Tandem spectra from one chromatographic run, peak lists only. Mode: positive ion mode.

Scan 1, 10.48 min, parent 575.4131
m/z 195.101, I 2
m/z 197.079, I 3
m/z 331.263, I 2
m/z 573.404, I 4
m/z 573.454, I 2
m/z 575.412, I 100

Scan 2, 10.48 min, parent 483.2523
m/z 163.075, I 48
m/z 181.083, I 75
m/z 195.097, I 43
m/z 197.080, I 49
m/z 209.081, I 100
m/z 221.120, I 40
m/z 235.131, I 46
m/z 237.112, I 94
m/z 251.127, I 51
m/z 253.100, I 41
m/z 481.239, I 42

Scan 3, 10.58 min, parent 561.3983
m/z 197.080, I 3
m/z 235.132, I 4
m/z 251.124, I 4
m/z 559.384, I 10
m/z 561.398, I 100

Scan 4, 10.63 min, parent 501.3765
m/z 179.068, I 3
m/z 193.080, I 3
m/z 197.080, I 4
m/z 295.153, I 5
m/z 499.340, I 4
m/z 501.379, I 100

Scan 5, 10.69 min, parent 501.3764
m/z 181.084, I 3
m/z 195.100, I 4
m/z 253.103, I 3
m/z 311.148, I 3
m/z 499.269, I 3
m/z 501.377, I 100

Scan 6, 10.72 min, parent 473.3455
m/z 165.053, I 4
m/z 177.088, I 4
m/z 209.077, I 5
m/z 471.333, I 10
m/z 473.346, I 100

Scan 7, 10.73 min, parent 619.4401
m/z 289.939, I 3
m/z 329.157, I 6
m/z 475.994, I 3
m/z 477.989, I 6
m/z 540.003, I 10
m/z 558.019, I 3
m/z 617.339, I 2
m/z 617.378, I 4
m/z 617.436, I 3
m/z 619.437, I 100

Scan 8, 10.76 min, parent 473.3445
m/z 165.054, I 3
m/z 197.077, I 4
m/z 209.081, I 4
m/z 471.330, I 8
m/z 473.345, I 100

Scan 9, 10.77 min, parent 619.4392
m/z 455.984, I 2
m/z 475.991, I 3
m/z 540.002, I 7
m/z 617.329, I 3
m/z 617.434, I 6
m/z 619.440, I 100

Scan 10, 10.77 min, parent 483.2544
m/z 168.036, I 25
m/z 181.083, I 28
m/z 195.100, I 89
m/z 197.074, I 30
m/z 209.079, I 37
m/z 237.110, I 100
m/z 251.129, I 31
m/z 295.151, I 28
m/z 481.242, I 39

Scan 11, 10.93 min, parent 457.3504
m/z 181.084, I 5
m/z 197.079, I 7
m/z 209.079, I 5
m/z 267.123, I 7
m/z 401.292, I 4
m/z 457.350, I 100

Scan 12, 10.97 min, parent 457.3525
m/z 179.070, I 3
m/z 183.065, I 3
m/z 197.073, I 4
m/z 209.078, I 4
m/z 237.110, I 5
m/z 267.118, I 5
m/z 457.351, I 100

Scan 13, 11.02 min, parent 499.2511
m/z 181.082, I 62
m/z 183.064, I 44
m/z 195.102, I 37
m/z 197.077, I 79
m/z 221.118, I 42
m/z 223.096, I 55
m/z 237.107, I 100
m/z 251.087, I 32
m/z 253.105, I 44
m/z 253.141, I 31
m/z 255.121, I 46
m/z 267.116, I 32
m/z 367.174, I 36
m/z 367.210, I 46
m/z 497.280, I 96
m/z 499.256, I 54

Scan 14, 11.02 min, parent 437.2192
m/z 177.090, I 43
m/z 191.067, I 40
m/z 193.085, I 68
m/z 209.077, I 49
m/z 221.115, I 42
m/z 235.133, I 31
m/z 249.113, I 49
m/z 251.125, I 29
m/z 251.158, I 28
m/z 265.142, I 42
m/z 267.120, I 53
m/z 377.194, I 33
m/z 435.226, I 100

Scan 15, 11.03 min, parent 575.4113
m/z 163.079, I 3
m/z 195.094, I 2
m/z 237.119, I 2
m/z 239.124, I 2
m/z 251.122, I 3
m/z 255.121, I 2
m/z 259.133, I 2
m/z 295.151, I 2
m/z 351.179, I 2
m/z 391.242, I 3
m/z 515.373, I 3
m/z 573.317, I 3
m/z 573.412, I 4
m/z 575.412, I 100

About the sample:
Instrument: maXis
Sample: method: LC-MS/MS, maXis Q-ToF, positive mode; material: synthetic acyl ester mixture with fatty acid C9:0; run type: standard
Data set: Synthetic mixtures of acyl esters
